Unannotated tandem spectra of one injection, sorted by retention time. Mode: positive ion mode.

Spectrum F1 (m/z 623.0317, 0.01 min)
623.0318 78
558.0150 33
541.0056 9
540.0037 100
477.9851 37
475.9892 23
457.9768 7
455.9819 21
415.9663 13
413.9700 15
393.9624 25
351.9503 10
331.9428 14
289.9307 8

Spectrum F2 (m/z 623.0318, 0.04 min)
623.0317 76
558.0150 31
541.0060 9
540.0034 100
477.9847 39
475.9890 23
457.9791 7
455.9817 20
415.9664 13
413.9701 15
393.9628 22
351.9500 9
331.9425 13
289.9302 7

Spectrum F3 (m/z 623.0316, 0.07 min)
623.0320 72
558.0150 34
541.0057 9
540.0038 100
477.9852 40
475.9891 23
457.9771 7
455.9816 21
415.9656 15
413.9703 16
393.9633 24
351.9503 10
331.9430 14
289.9298 7

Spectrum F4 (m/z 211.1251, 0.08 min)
211.1258 96
194.0966 16
183.1274 47
155.1308 16
155.0553 13
154.0492 100
153.0396 21
138.1013 96
134.9961 20
114.0616 65
104.9816 13
98.0285 49
86.0629 20
70.0293 70

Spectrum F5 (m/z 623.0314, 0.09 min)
623.0315 81
558.0151 37
541.0049 9
540.0035 100
477.9850 41
475.9892 26
457.9783 6
455.9818 23
415.9661 15
413.9695 17
393.9629 26
351.9503 10
331.9431 15
289.9302 8

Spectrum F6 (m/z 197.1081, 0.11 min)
197.1079 25
169.1112 24
154.0491 100
153.0422 12
150.9435 12
141.1138 12
132.9316 25
124.0842 43
100.0446 13
98.9445 15
98.0289 37
72.9008 11
72.0453 15
70.0295 39

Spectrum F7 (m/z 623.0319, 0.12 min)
623.0314 77
558.0150 31
541.0063 8
540.0036 100
477.9845 38
475.9880 21
457.9795 6
455.9830 19
415.9655 13
413.9698 15
393.9632 23
351.9501 9
331.9429 12
289.9289 7

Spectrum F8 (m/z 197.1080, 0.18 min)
197.1082 29
169.1096 28
154.0492 100
153.0408 15
150.9435 22
141.1127 19
132.9305 14
124.9907 9
124.0835 35
100.0444 10
98.9442 22
98.0282 28
72.9020 8
70.0291 33

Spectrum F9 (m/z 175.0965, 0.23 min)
175.0976 2
137.0026 8
133.0071 9
130.0707 13
118.9899 10
118.0567 6
116.0420 7
112.0590 2
102.9931 4
100.9766 4
90.9439 3
84.9804 3
71.0137 3
70.0291 100

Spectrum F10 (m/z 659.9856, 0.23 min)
658.3669 30
658.3077 27
657.3625 48
657.2983 34
631.3483 17
430.1993 14
240.9500 11
219.0644 56
207.0308 23
200.0185 11
191.0557 100
177.0380 14
133.9918 11
129.0746 14

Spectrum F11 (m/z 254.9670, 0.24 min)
197.1056 2
196.0954 17
195.0922 100
194.1082 10
168.0980 7
167.0946 40
166.1107 3
154.0496 3
126.0462 2
125.0429 24
122.0683 4
99.0327 2
98.0285 13
70.0292 4

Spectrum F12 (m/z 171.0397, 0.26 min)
171.0406 1
153.0491 2
152.0456 15
135.0367 14
134.0332 100
124.0474 8
123.0394 3
106.0349 7
96.0489 2
94.0331 3
81.0230 2
80.0154 2
79.0200 2
77.0037 1

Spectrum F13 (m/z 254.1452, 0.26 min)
254.1449 7
197.1052 2
196.0957 7
195.0922 100
194.1080 11
168.0979 3
167.0947 40
166.1105 3
154.0488 2
125.0429 24
122.0682 4
98.0286 13
97.0440 2
70.0291 4

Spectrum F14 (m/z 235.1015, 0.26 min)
235.1016 47
217.0898 8
207.1041 7
166.0375 5
162.0790 17
154.0491 5
149.0456 3
121.0114 4
111.0444 4
110.0414 100
93.0125 6
83.0264 6
82.0185 9
70.0293 4

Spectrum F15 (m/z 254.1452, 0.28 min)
254.1452 8
197.1058 2
196.0957 7
195.0923 100
194.1081 10
169.1100 2
168.0977 3
167.0947 39
166.1103 3
154.0490 3
125.0431 23
122.0682 4
98.0285 13
70.0292 4

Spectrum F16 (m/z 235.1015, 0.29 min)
235.1016 45
217.0898 8
207.1045 7
166.0377 5
162.0789 17
154.0489 5
121.0114 4
111.0447 4
110.0415 100
93.0125 6
83.0266 6
82.0187 8
81.0104 3
70.0294 5

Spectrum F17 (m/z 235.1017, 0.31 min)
235.1014 44
217.0894 7
207.1048 7
166.0376 5
162.0786 16
154.0493 5
146.0343 5
121.0107 4
111.0436 4
110.0413 100
93.0126 6
83.0266 6
82.0184 8
70.0292 5

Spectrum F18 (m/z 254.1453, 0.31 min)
254.1452 7
197.1064 2
196.0955 7
195.0922 100
194.1079 10
168.0981 3
167.0946 42
166.1109 3
154.0495 2
125.0430 25
122.0682 4
110.0414 3
98.0287 13
70.0292 5

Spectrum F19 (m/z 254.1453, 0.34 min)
254.1449 9
196.0954 7
195.0922 100
194.1080 12
168.0978 3
167.0946 41
166.1102 3
154.0493 2
125.0430 22
122.0681 3
110.0414 3
98.0284 12
84.0470 3
70.0292 5

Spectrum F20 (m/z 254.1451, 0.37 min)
254.1452 9
220.0893 2
196.0955 7
195.0922 100
194.1081 14
168.0977 3
167.0947 45
166.1107 4
154.0490 2
125.0431 24
122.0681 4
98.0286 13
97.0445 2
70.0292 4

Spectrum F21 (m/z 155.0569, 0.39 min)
155.0569 100
153.0419 5
136.0476 4
130.0380 3
127.0590 42
124.0349 3
110.0315 6
99.0600 13
98.0287 8
97.0441 3
85.0064 20
83.0358 6
82.0312 53
70.0290 85

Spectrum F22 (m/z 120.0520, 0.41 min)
120.0513 12
118.0375 10
117.0321 4
105.0146 20
104.0268 13
103.0232 100
102.0157 12
95.0176 19
93.0387 5
92.0257 5
91.0214 54
80.9987 5
77.0032 43
74.9871 3

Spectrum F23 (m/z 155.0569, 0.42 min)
155.0568 100
153.0406 5
130.0378 4
127.0591 51
125.0429 3
124.0361 6
110.0310 4
99.0603 17
98.0284 9
85.0065 19
83.0378 5
82.0309 62
80.0157 4
70.0292 77

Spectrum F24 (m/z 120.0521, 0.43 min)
120.0519 14
118.0363 12
117.0266 3
105.0145 11
104.0271 13
103.0234 100
102.0152 12
96.0214 2
95.0172 15
93.0357 2
92.0256 4
91.0216 59
78.0056 5
77.0034 42

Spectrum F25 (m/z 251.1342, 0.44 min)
251.1339 4
196.0956 4
195.0922 100
194.1079 5
178.1115 8
167.0947 31
166.0375 2
154.0490 3
137.0190 3
125.0430 21
122.0680 3
110.0413 25
98.0285 9
70.0291 4

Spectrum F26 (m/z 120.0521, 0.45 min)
120.0513 12
118.0371 9
117.0285 4
105.0144 10
104.0264 4
103.0234 100
102.0157 18
95.0175 15
93.0388 3
92.0254 5
91.0219 54
80.9983 4
77.0036 49
65.0027 4

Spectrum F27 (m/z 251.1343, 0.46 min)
251.1337 5
196.0956 4
195.0923 100
194.1080 5
178.1119 10
167.0947 31
166.0374 2
154.0488 3
137.0193 7
125.0430 20
122.0678 3
110.0414 31
98.0283 9
70.0293 4

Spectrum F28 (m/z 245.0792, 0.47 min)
226.1445 3
182.0786 6
181.0754 100
153.0777 17
141.0762 8
129.0746 4
125.0430 59
120.0520 3
113.0782 4
110.0410 8
86.0631 4
84.0472 12
84.0105 5
70.0292 8

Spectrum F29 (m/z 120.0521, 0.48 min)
120.0518 18
118.0365 6
105.0142 12
104.0267 11
103.0234 100
102.0147 13
95.0166 18
93.0377 4
92.0238 4
91.0215 61
80.9996 4
78.0081 2
77.0034 44
65.0017 5

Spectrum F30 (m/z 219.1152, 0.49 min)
175.0644 21
158.0358 94
157.0515 34
132.0743 9
132.0174 99
130.0377 100
120.0524 35
110.0418 20
107.0189 13
103.0235 13
98.9446 8
86.0632 48
84.0473 9
70.0292 11

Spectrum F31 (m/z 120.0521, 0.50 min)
120.0532 9
118.0373 10
105.0146 15
104.0254 12
103.0233 100
102.0156 14
95.0172 13
93.0248 3
92.0255 6
91.0216 61
80.9993 6
78.0083 5
77.0034 42
65.0006 5

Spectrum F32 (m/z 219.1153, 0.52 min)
175.0636 17
158.0357 100
157.0517 40
132.0748 11
132.0174 91
130.0378 96
120.0522 28
110.0415 15
107.0188 12
103.0237 11
98.9439 8
86.0631 35
84.0465 11
70.0290 12

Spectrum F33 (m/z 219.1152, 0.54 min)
175.0642 19
158.0356 97
157.0518 28
132.0172 88
131.0407 6
130.0380 100
120.0522 31
110.0411 22
107.0181 13
103.0232 10
98.9438 10
86.0631 21
84.0473 9
70.0288 10

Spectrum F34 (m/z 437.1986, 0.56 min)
269.1457 8
212.1198 14
207.0930 24
204.0858 10
203.0827 100
156.0526 13
155.0571 13
137.0523 9
136.0491 82
129.0748 9
127.0587 12
115.0575 9
110.0413 13
70.0290 27

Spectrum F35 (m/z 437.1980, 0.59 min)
269.1461 7
212.1204 12
207.0934 22
204.0858 9
203.0829 100
156.0523 8
155.0573 11
137.0528 8
136.0491 79
129.0745 7
127.0587 10
115.0574 8
110.0413 10
70.0293 23

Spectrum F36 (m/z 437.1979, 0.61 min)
269.1464 8
212.1200 14
207.0932 22
204.0861 10
203.0828 100
156.0527 13
155.0568 14
137.0522 9
136.0491 89
129.0748 8
127.0590 12
115.0571 9
110.0416 12
70.0291 26

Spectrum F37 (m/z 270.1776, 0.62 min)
270.1774 14
212.1278 10
211.1250 100
184.1307 7
183.1274 76
166.0992 14
141.0763 13
138.1016 13
120.0522 4
113.0777 8
110.0385 6
98.0285 25
86.0628 5
70.0292 6

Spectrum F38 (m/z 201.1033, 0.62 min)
153.0782 23
141.0764 13
130.0382 21
128.0788 17
126.0634 17
120.0515 13
116.9570 11
114.0623 22
110.0669 10
110.0414 15
98.9436 40
86.0630 100
84.0470 38
70.0295 13

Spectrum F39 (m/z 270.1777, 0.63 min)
270.1779 14
253.1496 5
212.1279 9
211.1249 100
184.1305 7
183.1277 79
166.0995 15
141.0762 14
138.1014 12
120.0522 4
113.0777 7
110.0332 5
98.0286 25
86.0632 7

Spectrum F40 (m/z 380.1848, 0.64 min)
380.1846 14
269.1461 3
197.1081 16
157.0549 8
156.0523 100
136.0493 5
129.0746 6
127.0593 3
111.0438 6
110.0413 90
95.0285 5
86.0629 13
84.0107 4
70.0290 4

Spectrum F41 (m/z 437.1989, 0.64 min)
269.1455 15
212.1199 23
207.0935 24
204.0852 11
203.0827 100
169.1105 12
156.0524 31
155.0569 26
136.0492 81
129.0744 13
127.0592 27
115.0575 16
110.0415 30
70.0290 34

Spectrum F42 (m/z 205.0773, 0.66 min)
188.0494 10
170.0371 17
159.0676 12
146.0346 78
144.0549 37
143.0471 45
142.0394 23
132.0538 27
130.0379 17
119.0396 4
118.0364 100
117.0294 16
115.0251 22
91.0217 9

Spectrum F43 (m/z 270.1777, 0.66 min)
270.1772 13
253.1502 5
212.1282 9
211.1249 100
184.1307 8
183.1276 83
182.1435 2
166.0995 16
141.0763 14
138.1015 15
113.0779 8
110.0313 4
98.0286 28
86.0630 5

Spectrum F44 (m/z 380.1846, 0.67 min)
380.1841 16
269.1456 4
197.1080 19
188.0501 7
157.0549 9
156.0523 100
136.0488 5
129.0746 7
127.0592 4
111.0440 6
110.0414 99
95.0281 4
86.0635 14
84.0108 7

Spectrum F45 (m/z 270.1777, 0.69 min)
270.1773 14
253.1504 5
212.1277 8
211.1248 100
184.1307 8
183.1277 82
166.0991 15
141.0762 14
138.1015 13
113.0778 7
110.0311 5
98.0284 25
86.0631 5
70.0292 3

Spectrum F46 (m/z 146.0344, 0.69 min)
144.0542 29
143.0470 30
142.0399 7
128.0226 4
126.0103 4
118.0364 61
117.0288 77
116.0287 9
115.0250 26
113.0000 14
111.9921 8
91.0217 100
90.0140 6
89.0053 7

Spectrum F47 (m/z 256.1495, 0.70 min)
244.1486 100
226.1371 17
195.0921 28
183.1273 43
155.0570 29
147.0874 62
130.0588 50
129.0746 50
127.0589 68
120.0522 12
110.0414 16
86.0629 18
84.0471 38
70.0291 83

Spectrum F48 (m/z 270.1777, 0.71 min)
270.1774 14
253.1497 4
212.1279 8
211.1248 100
184.1305 7
183.1275 77
182.1433 3
166.0994 15
141.0763 13
138.1013 13
113.0775 7
110.0318 4
98.0286 24
86.0631 4

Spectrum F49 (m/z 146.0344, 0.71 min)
144.0544 31
143.0468 34
142.0392 5
118.0361 63
117.0285 82
116.0285 6
115.0252 25
112.9998 10
111.9925 6
92.0255 4
91.0217 100
90.0136 7
89.0055 7
65.0018 4

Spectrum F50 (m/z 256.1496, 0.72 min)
245.1520 9
244.1490 100
226.1372 21
195.0919 20
183.1275 48
155.0569 31
147.0874 75
130.0588 56
129.0748 46
127.0591 73
110.0415 12
86.0631 15
84.0471 43
70.0291 95

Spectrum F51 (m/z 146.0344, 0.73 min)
144.0542 30
143.0470 31
142.0401 4
128.0239 5
127.0260 4
118.0360 55
117.0283 85
116.0301 8
115.0247 23
103.0236 5
92.0249 5
91.0218 100
90.0144 5
89.0053 6

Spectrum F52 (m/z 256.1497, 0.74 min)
245.1521 9
244.1492 100
226.1370 19
195.0925 14
183.1275 44
155.0567 31
147.0875 72
130.0594 48
129.0748 44
127.0589 75
110.0412 10
86.0627 14
84.0473 38
70.0292 92

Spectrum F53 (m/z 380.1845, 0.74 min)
380.1845 13
269.1461 4
197.1078 18
188.0488 6
173.1058 11
157.0543 9
156.0523 100
136.0492 3
129.0740 5
120.0523 4
111.0440 7
110.0414 98
86.0630 11
84.0110 4

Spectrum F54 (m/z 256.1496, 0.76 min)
245.1528 10
244.1489 100
226.1373 21
195.0922 13
183.1275 42
155.0574 29
147.0877 76
130.0591 49
129.0747 38
127.0591 73
110.0415 9
86.0633 14
84.0471 40
70.0292 90

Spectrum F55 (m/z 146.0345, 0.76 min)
144.0541 25
143.0472 27
142.0396 6
128.0226 4
119.0391 4
118.0362 55
117.0284 87
116.0272 6
115.0247 20
92.0251 5
91.0216 100
90.0135 7
89.0057 6
65.0024 3

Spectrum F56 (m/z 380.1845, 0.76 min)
380.1838 13
269.1466 3
197.1079 18
188.0495 3
173.1059 7
157.0551 8
156.0523 100
129.0749 4
111.0443 6
110.0415 94
93.0125 3
86.0631 12
84.0106 5
70.0293 3

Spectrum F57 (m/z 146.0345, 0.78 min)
144.0545 24
143.0469 32
142.0393 6
127.0260 5
118.0360 52
117.0286 74
116.0293 7
115.0248 23
103.0223 3
92.0247 3
91.0217 100
90.0137 6
89.0066 6
65.0020 5

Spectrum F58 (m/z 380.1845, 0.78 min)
380.1837 12
269.1458 3
197.1078 17
188.0490 3
173.1058 6
157.0549 7
156.0524 100
129.0748 3
129.0383 3
111.0443 7
110.0414 94
95.0286 3
86.0632 11
84.0107 5

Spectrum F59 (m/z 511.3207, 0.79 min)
511.3199 20
250.1401 5
245.1522 17
244.1492 100
240.1542 6
226.1371 14
188.0493 6
156.0588 7
155.0570 68
147.0876 22
130.0595 6
129.0748 14
127.0589 40
70.0292 8

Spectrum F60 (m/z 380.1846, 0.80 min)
380.1842 12
269.1462 4
197.1084 19
188.0496 5
173.1063 7
157.0554 8
156.0525 97
136.0489 3
129.0747 5
111.0446 7
110.0414 100
95.0280 3
86.0632 14
84.0108 5

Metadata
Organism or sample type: Bacillus sp.
Mass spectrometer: impact HD
Medium: TSB
Material: culture extract of skin isolate
Setting: human skin isolate
Extract: SPE HLB, 100% MeOH elution
Study: Human Skin Microbiome Isolates
